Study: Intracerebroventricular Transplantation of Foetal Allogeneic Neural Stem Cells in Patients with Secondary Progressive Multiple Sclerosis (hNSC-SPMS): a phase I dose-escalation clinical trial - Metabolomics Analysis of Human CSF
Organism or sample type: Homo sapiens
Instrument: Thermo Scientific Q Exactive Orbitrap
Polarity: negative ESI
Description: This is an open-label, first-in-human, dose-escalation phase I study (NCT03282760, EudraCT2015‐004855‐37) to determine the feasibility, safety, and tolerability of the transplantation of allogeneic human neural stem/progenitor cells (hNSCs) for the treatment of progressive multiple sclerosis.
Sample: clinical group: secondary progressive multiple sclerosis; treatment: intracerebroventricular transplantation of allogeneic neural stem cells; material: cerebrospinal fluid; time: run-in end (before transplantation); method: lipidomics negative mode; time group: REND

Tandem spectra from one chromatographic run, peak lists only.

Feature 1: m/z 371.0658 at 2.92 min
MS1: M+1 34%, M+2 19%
mz <- c(89.0414, 281.0154, 371.0673, 339.0034, 223.0281, 282.9957)
intensity <- c(1000, 263, 214, 121, 91, 40)

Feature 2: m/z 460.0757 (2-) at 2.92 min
mz <- c(371.0660, 89.0414, 281.0160, 339.0026, 282.9958, 445.0853, 355.0344)
intensity <- c(1000, 693, 237, 126, 69, 59, 54)

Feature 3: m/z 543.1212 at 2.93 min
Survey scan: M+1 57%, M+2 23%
mz <- c(371.0652, 89.0413, 440.4742, 420.6866, 69.0739, 158.1917, 142.9939)
intensity <- c(1000, 687, 201, 167, 163, 150, 139)

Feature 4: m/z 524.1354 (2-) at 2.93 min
mz <- c(89.0414, 61.9869, 343.9812, 59.0124, 434.0317, 374.0648, 342.9807, 341.9826, 418.0006, 373.0621, 91.0384, 340.9858, 401.9679, 344.4332, 359.7132, 166.4817, 249.4908, 282.1628)
intensity <- c(1000, 938, 812, 770, 671, 612, 602, 504, 347, 280, 243, 236, 228, 223, 215, 203, 201, 193)

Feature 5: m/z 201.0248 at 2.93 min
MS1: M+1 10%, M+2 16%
mz <- c(59.0124, 201.0249, 159.0139, 157.0348)
intensity <- c(1000, 107, 58, 58)

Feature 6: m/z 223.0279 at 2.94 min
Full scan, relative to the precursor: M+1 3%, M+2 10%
mz <- c(223.0280, 74.9892, 92.9999, 149.0085, 206.9963)
intensity <- c(1000, 45, 34, 28, 22)

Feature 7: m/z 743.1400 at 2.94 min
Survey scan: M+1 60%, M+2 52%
mz <- c(89.0414, 490.9999, 653.0981, 526.1367, 58.0670)
intensity <- c(1000, 963, 318, 237, 199)

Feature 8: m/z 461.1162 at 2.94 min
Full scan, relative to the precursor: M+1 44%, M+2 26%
mz <- c(371.0661, 89.0414, 281.0159, 339.0039, 282.9948, 445.0836, 355.0353)
intensity <- c(1000, 898, 341, 183, 86, 73, 53)

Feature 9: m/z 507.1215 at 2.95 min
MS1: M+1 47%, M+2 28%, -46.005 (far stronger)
mz <- c(371.0662, 89.0415, 281.0159, 461.1166, 445.0837, 339.0022, 299.0269, 282.9961, 237.9099, 362.1987, 218.8888, 51.9378, 149.8247)
intensity <- c(1000, 562, 195, 176, 159, 107, 101, 96, 50, 48, 44, 42, 40)

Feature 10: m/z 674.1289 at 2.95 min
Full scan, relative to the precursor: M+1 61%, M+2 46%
mz <- c(61.9869, 493.9970, 492.9981, 195.0921, 57.0237)
intensity <- c(1000, 177, 170, 68, 51)

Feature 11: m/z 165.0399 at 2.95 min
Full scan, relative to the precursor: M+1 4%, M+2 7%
mz <- c(149.0085, 165.0399, 92.9999, 74.9893, 91.0207)
intensity <- c(1000, 157, 73, 59, 42)

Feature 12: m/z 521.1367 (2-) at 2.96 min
mz <- c(340.9825, 431.0327, 89.0414, 415.0016, 371.0666, 398.9710, 282.9953, 342.9614, 59.0124, 505.0498, 449.0448, 299.0270, 266.9632)
intensity <- c(1000, 440, 428, 225, 184, 172, 169, 95, 82, 79, 52, 43, 40)
